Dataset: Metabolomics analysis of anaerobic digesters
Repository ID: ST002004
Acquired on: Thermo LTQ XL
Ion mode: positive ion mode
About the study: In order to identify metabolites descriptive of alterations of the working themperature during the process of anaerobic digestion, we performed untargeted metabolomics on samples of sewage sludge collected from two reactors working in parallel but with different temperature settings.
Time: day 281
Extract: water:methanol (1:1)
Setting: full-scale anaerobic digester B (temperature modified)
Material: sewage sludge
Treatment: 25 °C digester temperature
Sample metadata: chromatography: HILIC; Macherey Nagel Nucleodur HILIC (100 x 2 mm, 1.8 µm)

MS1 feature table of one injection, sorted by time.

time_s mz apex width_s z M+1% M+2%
644 64.023 3.4e4 6 - - -
644 90.976 2.4e4 15 - - -
644 164.029 2.0e4 3 - - -
644 187.000 2.6e5 11 - - -
644 434.008 1.7e5 27 - - -
644 269.006 1.5e5 12 - - -
644 268.975 6.0e4 5 - - -
644 186.974 4.2e4 6 - - -
644 187.008 4.1e4 18 - - -
644 680.019 3.8e4 22 - - -
644 268.935 3.6e4 18 - - -
644 82.945 3.5e4 13 - - -
644 269.127 3.1e4 29 - - -
644 90.055 2.9e4 31 - - -
644 543.983 2.9e4 4 - - -
644 517.013 2.9e4 10 - - -
644 269.062 2.7e4 13 - - -
644 762.023 2.6e4 16 - - -
644 104.743 1.9e4 13 - - -
645 106.996 7.3e4 29 - - -
645 268.979 4.6e4 25 - - -
645 326.958 4.1e4 4 - - -
645 406.074 2.0e4 5 - - -
646 186.980 3.7e4 24 - - -
646 330.061 1.8e4 22 - - -
647 164.128 3.1e4 11 - - -
647 284.073 2.9e4 9 - - -
649 309.099 1.4e5 16 - - -
649 761.018 7.5e4 23 - - -
649 194.647 1.9e4 43 - - -
650 390.099 1.9e5 94 - - -
650 326.957 4.7e4 37 - - -
650 186.974 3.0e4 14 - - -
651 65.012 4.1e4 15 - - -
651 435.009 3.1e4 37 - - -
651 426.988 2.9e4 24 - - -
651 64.022 2.9e4 5 - - -
651 584.984 2.8e4 5 - - -
652 146.019 4.2e5 33 - - -
652 244.954 1.4e5 58 - - -
652 269.006 1.2e5 23 - - -
652 332.074 3.6e4 19 - - -
652 74.096 2.1e4 8 - - -
652 51.115 1.3e4 17 - - -
653 679.015 2.0e5 25 - - -
653 326.067 3.7e4 17 - - -
653 463.302 2.4e4 17 - - -
653 419.277 2.2e4 5 - - -
653 107.966 2.0e4 17 - - -
654 80.948 1.1e5 18 - - -
654 494.083 9.8e4 65 - - -
654 246.951 3.8e4 30 - - -
654 408.961 3.6e4 47 - - -
654 517.012 3.2e4 8 - - -
655 59.060 1.6e5 9 - - -
655 187.000 1.3e5 36 - - -
655 761.021 4.6e4 8 - - -
655 286.970 2.8e4 7 - - -
655 428.054 1.9e4 7 - - -
656 269.062 2.0e4 10 - - -
657 328.927 1.1e5 15 - - -
657 104.989 1.4e5 12 - - -
657 187.003 8.5e4 36 - - -
657 134.117 4.9e4 18 - - -
657 432.983 3.4e4 7 - - -
657 391.103 2.7e4 37 - - -
657 224.942 1.9e4 8 - - -
658 410.930 6.4e4 11 - - -
658 62.981 3.4e4 12 - - -
658 106.971 2.7e4 96 - - -
659 142.938 2.5e5 13 - - -
659 186.992 2.1e5 11 - - -
659 164.920 1.7e5 17 - - -
659 246.924 1.3e5 14 - - -
659 492.933 5.1e4 7 - - -
659 287.114 4.1e4 12 - - -
659 326.068 3.3e4 17 - - -
659 186.976 2.9e4 12 - - -
659 188.001 2.4e4 10 - - -
659 456.966 1.7e4 7 - - -
659 495.087 1.7e4 14 - - -
660 59.060 1.7e5 4 - - -
660 351.010 2.4e4 9 - - -
661 80.948 1.1e5 7 - - -
661 82.945 3.4e4 9 - - -
661 543.982 2.1e4 7 - - -
661 120.519 1.5e4 21 - - -
662 104.961 9.1e4 8 - - -
662 274.105 3.4e4 15 - - -
662 298.025 3.4e4 6 - - -
662 350.994 3.3e4 8 - - -
662 308.088 2.2e4 6 - - -
662 105.016 2.0e4 4 - - -
663 258.131 2.0e5 12 1 11 -
663 309.098 1.3e5 4 - - -
663 104.976 7.2e4 12 - - -
663 308.103 2.0e4 26 - - -
663 287.116 4.7e4 17 - - -
663 658.091 1.8e4 11 - - -
663 123.091 1.4e4 13 - - -
